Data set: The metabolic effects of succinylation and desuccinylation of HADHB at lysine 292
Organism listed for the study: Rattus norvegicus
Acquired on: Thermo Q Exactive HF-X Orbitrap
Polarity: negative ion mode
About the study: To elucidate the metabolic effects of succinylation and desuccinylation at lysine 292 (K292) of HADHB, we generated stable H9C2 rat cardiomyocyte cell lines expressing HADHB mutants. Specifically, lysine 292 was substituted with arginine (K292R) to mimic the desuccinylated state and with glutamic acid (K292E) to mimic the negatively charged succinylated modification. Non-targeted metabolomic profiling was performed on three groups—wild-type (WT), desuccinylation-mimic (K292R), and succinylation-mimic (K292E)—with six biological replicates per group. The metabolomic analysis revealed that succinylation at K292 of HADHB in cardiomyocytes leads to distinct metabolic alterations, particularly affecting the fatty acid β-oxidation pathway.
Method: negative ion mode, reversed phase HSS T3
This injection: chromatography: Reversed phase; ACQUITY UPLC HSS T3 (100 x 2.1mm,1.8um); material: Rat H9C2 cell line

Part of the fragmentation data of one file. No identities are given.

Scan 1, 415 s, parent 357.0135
59.0127 <63> / 74.9899 <66> / 78.9577 <999> / 89.0419 <269> / 208.9767 <94> / 266.9626 <166> / 282.9955 <178> / 297.2451 <49> / 340.9812 <241> / 357.0115 <786>

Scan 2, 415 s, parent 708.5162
78.9577 <244> / 152.9947 <112> / 187.1668 <698> / 188.1685 <51> / 224.0666 <84> / 255.2322 <43> / 281.2467 <999> / 282.2531 <84> / 283.2622 <55> / 506.3240 <55>

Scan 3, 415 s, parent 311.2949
183.0117 <9> / 293.2102 <6> / 311.2968 <999>

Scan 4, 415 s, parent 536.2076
78.9577 <999> / 99.9248 <368> / 100.9328 <246> / 115.9197 <426> / 116.9271 <161> / 141.9587 <163> / 152.9945 <223> / 156.9225 <294> / 179.8923 <169> / 196.8925 <275>

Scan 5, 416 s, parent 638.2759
116.9270 <999> / 117.9269 <58>

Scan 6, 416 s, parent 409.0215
78.9576 <999> / 80.9640 <67> / 84.0081 <92> / 91.0207 <116> / 96.9587 <166> / 96.9689 <87> / 110.9846 <515> / 152.9940 <797> / 167.0109 <75> / 297.1501 <203>

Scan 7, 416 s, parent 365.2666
59.0128 <245> / 80.9642 <70> / 96.9590 <155> / 283.2623 <999> / 284.2685 <78> / 321.3149 <79>

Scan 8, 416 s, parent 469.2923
78.9576 <999> / 80.9641 <45> / 96.9679 <84> / 100.9326 <44> / 115.9195 <126> / 152.9944 <473> / 171.0065 <62> / 377.2479 <264> / 395.2518 <71> / 469.2993 <206>

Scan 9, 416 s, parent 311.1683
183.0119 <109> / 311.1679 <999>

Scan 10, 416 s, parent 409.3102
78.9576 <291> / 79.9566 <22> / 84.0080 <40> / 91.0206 <27> / 96.9588 <53> / 110.9846 <171> / 152.9940 <250> / 297.1498 <79> / 377.2458 <22> / 409.3161 <999>

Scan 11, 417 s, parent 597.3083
78.9578 <115> / 152.9947 <145> / 241.0116 <61> / 281.2465 <137> / 485.2817 <999> / 486.2820 <195>

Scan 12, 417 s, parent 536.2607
78.9577 <999> / 99.9248 <378> / 100.9328 <300> / 115.9196 <421> / 116.9271 <178> / 152.9945 <214> / 156.9224 <315> / 179.8924 <173> / 196.8925 <225> / 536.2592 <271>

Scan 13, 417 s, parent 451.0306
78.9577 <999> / 223.0293 <72> / 226.9968 <427> / 228.9740 <104>

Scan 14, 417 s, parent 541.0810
61.9871 <63> / 78.9577 <999> / 96.9681 <394> / 223.0286 <130> / 226.9964 <235>

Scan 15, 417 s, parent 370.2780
78.9578 <100> / 89.0412 <179> / 100.9329 <40> / 115.9197 <96> / 116.9273 <51> / 149.0092 <357> / 223.0259 <999>

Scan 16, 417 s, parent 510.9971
78.9577 <999> / 152.9944 <208> / 226.9965 <102> / 228.9733 <73> / 281.2455 <52> / 282.2508 <139> / 283.2621 <90> / 286.9619 <147>

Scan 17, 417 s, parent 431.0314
78.9578 <685> / 80.9641 <179> / 89.0412 <461> / 96.9589 <170> / 149.0092 <628> / 226.9970 <325> / 282.9966 <999> / 283.0551 <203> / 301.0051 <178> / 398.9651 <597>

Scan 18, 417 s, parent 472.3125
74.0237 <806> / 78.9578 <121> / 79.9562 <105> / 80.9642 <110> / 115.9198 <83> / 205.1581 <633> / 267.1130 <100> / 436.3387 <999> / 437.3386 <234> / 457.2470 <292>

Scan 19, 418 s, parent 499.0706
61.9871 <999> / 78.9578 <121> / 79.9561 <43> / 80.9642 <48> / 149.0086 <49> / 152.9944 <42> / 165.0389 <47> / 223.0258 <313> / 303.2322 <130>

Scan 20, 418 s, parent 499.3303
59.0127 <46> / 61.9871 <999> / 78.9578 <137> / 140.0107 <58> / 196.0381 <83> / 223.0292 <223> / 303.2314 <264>

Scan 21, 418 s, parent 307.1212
79.9565 <74> / 80.9638 <236> / 96.9585 <234> / 199.1700 <100> / 223.0263 <512> / 250.1190 <140> / 275.1649 <81> / 291.0928 <999> / 292.0923 <174> / 307.1235 <141>

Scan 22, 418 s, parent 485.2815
53.9193 <34> / 53.9227 <13> / 62.9631 <22> / 78.9579 <13> / 116.9273 <6> / 280.1190 <8> / 421.3064 <8> / 469.2542 <26> / 470.2599 <13> / 485.2817 <999>

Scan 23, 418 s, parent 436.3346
74.0235 <755> / 78.9577 <999> / 121.9998 <45> / 140.0106 <505> / 152.9945 <70> / 196.0382 <550> / 239.2379 <461> / 375.2274 <65> / 392.3502 <50> / 436.3387 <533>

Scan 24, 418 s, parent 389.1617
80.9639 <55> / 100.9327 <360> / 115.9196 <999> / 116.9188 <42> / 116.9270 <70> / 164.0349 <298> / 165.0388 <58> / 389.1566 <46>

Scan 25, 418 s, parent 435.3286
74.0235 <824> / 78.9577 <999> / 140.0107 <482> / 152.9946 <98> / 196.0383 <571> / 239.2381 <476> / 375.2283 <73> / 392.3505 <53>

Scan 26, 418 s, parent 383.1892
59.0126 <71> / 78.9577 <66> / 80.9640 <107> / 84.9374 <69> / 96.9589 <63> / 99.9248 <593> / 100.9328 <130> / 115.9196 <289> / 116.9270 <999> / 383.1858 <395>

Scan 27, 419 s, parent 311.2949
59.0128 <9> / 183.0117 <54> / 184.0187 <10> / 197.0259 <64> / 198.0335 <35> / 212.0494 <5> / 249.2206 <11> / 267.2301 <12> / 293.2107 <13> / 311.2965 <999>

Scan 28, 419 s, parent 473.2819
74.0236 <67> / 78.9578 <14> / 79.9561 <22> / 80.9640 <18> / 205.1580 <112> / 267.1135 <17> / 436.3386 <52> / 437.3388 <52> / 457.2469 <47> / 473.2862 <999>

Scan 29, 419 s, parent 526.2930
59.0128 <67> / 61.9871 <104> / 78.9578 <999> / 96.9682 <161> / 140.0108 <131> / 152.9948 <215> / 196.0383 <184> / 285.2588 <76> / 329.2493 <607> / 330.2521 <89>

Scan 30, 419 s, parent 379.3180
78.9577 <52> / 80.9641 <24> / 96.9589 <269> / 265.2295 <21> / 283.2623 <15> / 297.2488 <15> / 299.2578 <54> / 309.2190 <21> / 337.1360 <15> / 379.3174 <999>

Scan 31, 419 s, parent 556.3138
61.9872 <56> / 78.9578 <255> / 152.9946 <129> / 224.0698 <108> / 255.2318 <74> / 256.2379 <97> / 281.2464 <999> / 282.2516 <118> / 331.2656 <172> / 520.2688 <60>

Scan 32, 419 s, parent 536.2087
72.9918 <354> / 78.9577 <999> / 84.9375 <229> / 99.9248 <716> / 100.9328 <830> / 115.9196 <744> / 116.9270 <311> / 128.9273 <278> / 152.9945 <250> / 156.9223 <799>

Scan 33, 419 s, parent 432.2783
74.0233 <75> / 78.9583 <45> / 96.9587 <548> / 99.9246 <50> / 100.9327 <755> / 115.9196 <999> / 116.9270 <100> / 255.2332 <60> / 432.2761 <247>

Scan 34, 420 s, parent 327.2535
74.0239 <59> / 80.9644 <41> / 265.2535 <662> / 266.2545 <86> / 309.2438 <993> / 310.2445 <99> / 327.2510 <999>

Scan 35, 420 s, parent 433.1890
96.9588 <263> / 99.9246 <49> / 100.9327 <848> / 115.9196 <999> / 116.9270 <82> / 209.0199 <185>

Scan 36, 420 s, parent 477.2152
78.9576 <85> / 99.9247 <51> / 100.9327 <794> / 101.9328 <40> / 115.9195 <999> / 116.9188 <45> / 116.9269 <86> / 196.0379 <77> / 281.2460 <754>

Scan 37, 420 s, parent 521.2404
78.9578 <200> / 99.9249 <45> / 100.9329 <319> / 115.9197 <999> / 116.9188 <52> / 116.9270 <74> / 152.9947 <443>

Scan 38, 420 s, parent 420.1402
61.9872 <170> / 78.9578 <482> / 79.9561 <383> / 80.9641 <999> / 96.9590 <538> / 99.9251 <69> / 106.9796 <113> / 124.0065 <181> / 152.9943 <140> / 283.2624 <221>

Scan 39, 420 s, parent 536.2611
72.9918 <450> / 78.9577 <827> / 84.9375 <280> / 99.9247 <941> / 100.9327 <941> / 115.9196 <990> / 116.9271 <391> / 128.9273 <353> / 156.9224 <999> / 536.2581 <747>

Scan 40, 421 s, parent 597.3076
61.9871 <63> / 78.9577 <250> / 96.9681 <48> / 116.9271 <57> / 152.9946 <322> / 241.0114 <112> / 281.2463 <219> / 485.2817 <999> / 486.2819 <182>

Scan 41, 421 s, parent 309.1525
79.9559 <30> / 80.9639 <49> / 96.9587 <225> / 183.0116 <27> / 209.1002 <26> / 236.1215 <30> / 252.0828 <233> / 253.0873 <55> / 265.2254 <30> / 309.1515 <999>

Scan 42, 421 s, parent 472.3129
74.0235 <756> / 79.9560 <136> / 80.9640 <152> / 100.9329 <108> / 115.9197 <113> / 205.1579 <812> / 267.1131 <183> / 436.3387 <999> / 437.3389 <235> / 457.2472 <424>

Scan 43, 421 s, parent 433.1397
96.9589 <399> / 99.9248 <48> / 100.9328 <819> / 115.9196 <999> / 116.9269 <90> / 209.0192 <796> / 311.0672 <120> / 433.1379 <196>

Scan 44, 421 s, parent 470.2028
78.9578 <716> / 99.9247 <65> / 100.9327 <328> / 115.9194 <999> / 116.9202 <48> / 132.9048 <60> / 152.9939 <345> / 171.0058 <44> / 377.2427 <171> / 378.2505 <53>

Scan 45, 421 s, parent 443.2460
79.9561 <93> / 80.9641 <59> / 99.9249 <63> / 100.9329 <337> / 115.9197 <999> / 116.9188 <45> / 116.9270 <97>

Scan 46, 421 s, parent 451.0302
78.9577 <999> / 96.9589 <148> / 115.9196 <45> / 152.9948 <56> / 223.0262 <64> / 226.9970 <375> / 228.9739 <83> / 255.2326 <69> / 269.2494 <49> / 283.2630 <52>

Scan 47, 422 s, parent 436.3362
74.0235 <999> / 78.9577 <391> / 140.0105 <179> / 196.0379 <209> / 239.2375 <164> / 392.3483 <62> / 436.3385 <816>

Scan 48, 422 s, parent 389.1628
79.9561 <51> / 80.9640 <81> / 100.9328 <345> / 115.9196 <999> / 116.9270 <60> / 164.0350 <80>

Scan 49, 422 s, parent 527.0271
78.9577 <999> / 96.9682 <315> / 152.9946 <45> / 226.9967 <62> / 228.9739 <77> / 286.9628 <40> / 329.2490 <81>

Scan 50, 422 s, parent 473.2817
74.0236 <18> / 78.9578 <7> / 80.9641 <9> / 205.1579 <99> / 267.1133 <22> / 436.3388 <12> / 437.3385 <13> / 457.2468 <40> / 458.2578 <16> / 473.2862 <999>

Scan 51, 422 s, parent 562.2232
78.9577 <999> / 99.9248 <95> / 115.9196 <103> / 141.9585 <139> / 152.9944 <151> / 178.8836 <131> / 179.8922 <198> / 180.8993 <76> / 196.8952 <270> / 219.9224 <69>

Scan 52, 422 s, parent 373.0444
74.9894 <181> / 79.9560 <49> / 80.9640 <61> / 91.0209 <999> / 93.0001 <100> / 149.0089 <55> / 225.0045 <121> / 357.0113 <201> / 358.9890 <161>

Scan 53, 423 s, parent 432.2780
78.9576 <85> / 79.9560 <50> / 95.9511 <45> / 96.9588 <999> / 100.9327 <319> / 115.9196 <455> / 209.0191 <542> / 255.2321 <66> / 311.0672 <80> / 432.2769 <503>

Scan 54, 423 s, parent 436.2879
74.0235 <999> / 75.0302 <98> / 78.9577 <331> / 140.0105 <131> / 152.9944 <62> / 196.0380 <116> / 239.2376 <72> / 240.2420 <44> / 392.3486 <42>

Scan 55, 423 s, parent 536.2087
72.9918 <351> / 78.9577 <649> / 99.9248 <870> / 100.9327 <530> / 115.9196 <999> / 116.9270 <372> / 128.9274 <209> / 156.9224 <769> / 196.8924 <223> / 490.2542 <197>

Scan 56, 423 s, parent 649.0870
78.9577 <610> / 91.0208 <389> / 149.0085 <173> / 152.9942 <380> / 157.0848 <172> / 223.0291 <999> / 225.0054 <349> / 281.2462 <215> / 282.9959 <201> / 297.0463 <192>

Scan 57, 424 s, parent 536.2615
72.9918 <350> / 78.9577 <778> / 99.9247 <892> / 100.9327 <610> / 115.9196 <999> / 116.9270 <391> / 128.9272 <235> / 156.9223 <799> / 196.8924 <228> / 536.2580 <707>

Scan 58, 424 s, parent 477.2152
78.9577 <64> / 99.9248 <46> / 100.9328 <334> / 115.9196 <999> / 116.9188 <47> / 116.9270 <75> / 281.2463 <409>

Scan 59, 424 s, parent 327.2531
265.2534 <486> / 266.2580 <52> / 309.2436 <999> / 310.2448 <112> / 327.2520 <885>

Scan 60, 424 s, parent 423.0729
61.9871 <219> / 78.9578 <999> / 79.9561 <354> / 80.9641 <609> / 96.9589 <877> / 96.9681 <448> / 152.9947 <263> / 155.0694 <164> / 255.2321 <484> / 311.1669 <419>

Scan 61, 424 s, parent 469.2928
78.9576 <777> / 96.9589 <65> / 99.9246 <74> / 100.9326 <332> / 115.9194 <999> / 132.9049 <56> / 152.9943 <384> / 241.2161 <105> / 377.2476 <215> / 395.2603 <54>

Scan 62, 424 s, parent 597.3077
61.9872 <66> / 78.9579 <204> / 116.9272 <57> / 152.9948 <211> / 241.0116 <58> / 281.2467 <100> / 485.2817 <999> / 486.2821 <196>

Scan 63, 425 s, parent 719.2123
78.9577 <999> / 99.9248 <141> / 100.9328 <112> / 115.9196 <174> / 116.9270 <320> / 152.9946 <351> / 178.8836 <127> / 179.8922 <270> / 180.8990 <297> / 196.8925 <425>

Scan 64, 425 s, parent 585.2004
61.9872 <116> / 78.9578 <977> / 99.9249 <418> / 152.9948 <124> / 200.8579 <999> / 201.8577 <124> / 216.8533 <103> / 226.9973 <94> / 269.2499 <100> / 473.2769 <515>

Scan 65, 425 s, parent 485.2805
53.9193 <34> / 53.9227 <13> / 62.9631 <23> / 78.9577 <15> / 100.9329 <103> / 115.9197 <66> / 116.9271 <158> / 469.2546 <27> / 470.2584 <11> / 485.2817 <999>

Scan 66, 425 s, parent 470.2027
78.9578 <256> / 99.9246 <59> / 100.9326 <323> / 115.9192 <999> / 116.9202 <47> / 132.9044 <69> / 152.9954 <117> / 377.2471 <50>

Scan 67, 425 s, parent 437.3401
74.0235 <999> / 75.0301 <156> / 78.9576 <800> / 96.9589 <101> / 140.0103 <263> / 152.9942 <231> / 196.0376 <197> / 240.2412 <129> / 255.2312 <202> / 437.3378 <646>

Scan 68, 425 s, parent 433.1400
78.9577 <340> / 79.9560 <70> / 80.9640 <59> / 96.9589 <999> / 100.9328 <377> / 115.9196 <876> / 116.9269 <66> / 209.0193 <356> / 311.0675 <56> / 433.1377 <85>

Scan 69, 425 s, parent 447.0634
61.9874 <86> / 78.9580 <152> / 79.9563 <405> / 80.9642 <353> / 96.9592 <297> / 106.9799 <139> / 124.0065 <116> / 208.9738 <222> / 223.0293 <897> / 225.0055 <999>

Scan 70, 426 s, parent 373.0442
74.9894 <177> / 79.9561 <67> / 80.9641 <80> / 91.0209 <999> / 93.0000 <109> / 149.0089 <65> / 208.9766 <59> / 225.0046 <201> / 357.0111 <301> / 358.9889 <184>

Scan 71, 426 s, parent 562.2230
78.9577 <999> / 99.9248 <92> / 115.9197 <104> / 116.9270 <64> / 141.9586 <145> / 152.9945 <150> / 178.8837 <103> / 179.8922 <199> / 180.8998 <64> / 196.8952 <300>

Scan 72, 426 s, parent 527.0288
78.9577 <999> / 96.9681 <305> / 226.9964 <75> / 228.9735 <82> / 286.9620 <53>

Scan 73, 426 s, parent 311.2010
149.0953 <189> / 183.0120 <999> / 184.0187 <167> / 197.0262 <373> / 198.0338 <183>

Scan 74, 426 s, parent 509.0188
78.9578 <999> / 96.9589 <65> / 152.9948 <291> / 196.8929 <59> / 223.0263 <88> / 226.9970 <98> / 281.2468 <813> / 283.2639 <43>

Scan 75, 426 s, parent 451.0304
78.9577 <999> / 80.9642 <45> / 96.9589 <113> / 140.0106 <106> / 152.9947 <44> / 196.0380 <118> / 223.0289 <50> / 226.9963 <279> / 228.9735 <74> / 253.2515 <85>

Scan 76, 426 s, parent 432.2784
78.9577 <258> / 79.9560 <66> / 80.9640 <62> / 96.9588 <999> / 100.9327 <147> / 115.9196 <448> / 209.0193 <179> / 282.9966 <49> / 283.9955 <63> / 432.2771 <536>

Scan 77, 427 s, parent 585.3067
61.9871 <86> / 78.9577 <729> / 99.9247 <397> / 199.8496 <89> / 200.8575 <999> / 201.8571 <129> / 216.8530 <97> / 226.9969 <84> / 473.2856 <443> / 474.2828 <85>

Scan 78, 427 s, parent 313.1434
59.0127 <137> / 91.0209 <319> / 183.0119 <919> / 184.0154 <999> / 185.0068 <704> / 197.0261 <201> / 198.0302 <288> / 199.0187 <151> / 251.2393 <236> / 295.2250 <196>

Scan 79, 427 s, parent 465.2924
78.9576 <184> / 79.9559 <63> / 96.9588 <999> / 140.0107 <55> / 269.2501 <69> / 283.2635 <131> / 465.2862 <423>

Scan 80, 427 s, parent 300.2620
78.9578 <635> / 80.9640 <35> / 217.0729 <487> / 221.1535 <54> / 282.2516 <32> / 282.9962 <49> / 283.9956 <90> / 284.9904 <35> / 285.1347 <272> / 300.2611 <999>

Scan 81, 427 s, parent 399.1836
79.9560 <137> / 80.9640 <165> / 99.9248 <418> / 100.9327 <270> / 115.9196 <688> / 116.9270 <999> / 307.1225 <104> / 381.1748 <126> / 395.1502 <110> / 399.1783 <161>

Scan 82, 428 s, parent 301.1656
78.9578 <999> / 80.9641 <61> / 217.0729 <737> / 218.0720 <72> / 221.1534 <96> / 282.9964 <67> / 284.9908 <50> / 285.1347 <391> / 286.1349 <61> / 301.1626 <825>

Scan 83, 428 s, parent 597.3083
61.9871 <96> / 78.9577 <261> / 116.9271 <77> / 152.9945 <238> / 241.0115 <58> / 281.2467 <80> / 485.2817 <999> / 486.2814 <180>

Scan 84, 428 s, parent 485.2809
53.9193 <36> / 53.9227 <12> / 62.9629 <25> / 78.9577 <15> / 100.9328 <127> / 115.9196 <98> / 116.9270 <171> / 469.2540 <28> / 470.2602 <12> / 485.2819 <999>

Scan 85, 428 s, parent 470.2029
78.9577 <132> / 99.9247 <59> / 100.9327 <369> / 115.9195 <999> / 116.9202 <46> / 132.9049 <63> / 152.9942 <62>

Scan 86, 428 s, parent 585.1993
61.9871 <70> / 78.9578 <629> / 99.9248 <346> / 152.9946 <59> / 199.8498 <76> / 200.8578 <999> / 201.8576 <116> / 216.8534 <104> / 226.9972 <71> / 473.2765 <387>

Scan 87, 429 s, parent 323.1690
79.9561 <35> / 80.9640 <93> / 82.9600 <34> / 96.9590 <115> / 112.9358 <51> / 183.0116 <29> / 199.1693 <65> / 210.0354 <26> / 279.2419 <25> / 323.1646 <999>

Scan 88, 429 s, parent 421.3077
78.9576 <999> / 79.9560 <260> / 80.9639 <886> / 96.9589 <906> / 124.9993 <199> / 181.0266 <250> / 239.2376 <215> / 309.1741 <369> / 379.3175 <207> / 380.3190 <489>

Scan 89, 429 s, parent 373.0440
59.0127 <56> / 74.9894 <184> / 79.9561 <55> / 80.9640 <76> / 91.0209 <999> / 93.0000 <94> / 149.0088 <59> / 225.0047 <156> / 357.0119 <266> / 358.9897 <175>

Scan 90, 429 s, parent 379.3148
79.9561 <6> / 80.9641 <9> / 96.9590 <47> / 299.2574 <6> / 305.1224 <8> / 379.3176 <999>

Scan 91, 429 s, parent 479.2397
78.9577 <68> / 99.9248 <303> / 100.9328 <196> / 115.9197 <303> / 116.9271 <999> / 117.9337 <90> / 281.2467 <179> / 282.2519 <64> / 283.2628 <67> / 479.2339 <807>

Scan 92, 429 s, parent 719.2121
78.9577 <999> / 99.9247 <207> / 100.9327 <136> / 115.9196 <218> / 116.9270 <408> / 152.9944 <304> / 178.8835 <188> / 179.8922 <376> / 180.8992 <401> / 196.8927 <486>

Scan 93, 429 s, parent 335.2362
74.0238 <69> / 78.9579 <81> / 79.9563 <226> / 80.9643 <700> / 96.9592 <999> / 98.9540 <59> / 133.9891 <46> / 291.1994 <56> / 299.2578 <50>

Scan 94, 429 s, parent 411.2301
79.9560 <270> / 80.9639 <478> / 96.9589 <188> / 99.9247 <999> / 114.9250 <302> / 116.9272 <150> / 303.1064 <240> / 339.0842 <244> / 347.1333 <577> / 375.0633 <206>

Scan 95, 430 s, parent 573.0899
78.9579 <824> / 79.9562 <211> / 80.9641 <236> / 96.9592 <271> / 116.9276 <178> / 152.9948 <358> / 223.0262 <999> / 305.0836 <436> / 368.0456 <499> / 471.2639 <214>

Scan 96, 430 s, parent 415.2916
78.9577 <148> / 79.9560 <374> / 80.9639 <999> / 96.9588 <219> / 100.9328 <148> / 115.9194 <373> / 116.9202 <174> / 116.9283 <141> / 303.1069 <149> / 341.0845 <134>

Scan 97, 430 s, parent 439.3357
78.9577 <106> / 80.9641 <53> / 96.9589 <53> / 379.3177 <999> / 380.3191 <320>

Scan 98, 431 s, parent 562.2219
78.9577 <999> / 80.9640 <82> / 96.9589 <92> / 99.9245 <94> / 115.9193 <111> / 141.9586 <110> / 152.9944 <160> / 178.8837 <90> / 179.8923 <159> / 196.8953 <270>

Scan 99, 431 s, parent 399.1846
79.9561 <169> / 80.9640 <212> / 96.9589 <106> / 99.9248 <565> / 100.9326 <446> / 115.9196 <999> / 116.9270 <961> / 117.9269 <87> / 380.3207 <101> / 381.1725 <148>

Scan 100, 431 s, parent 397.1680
80.9640 <88> / 96.9589 <153> / 99.9248 <567> / 100.9327 <170> / 115.9196 <363> / 116.9270 <999> / 325.1819 <56> / 333.1167 <71> / 379.3165 <105> / 397.1653 <185>
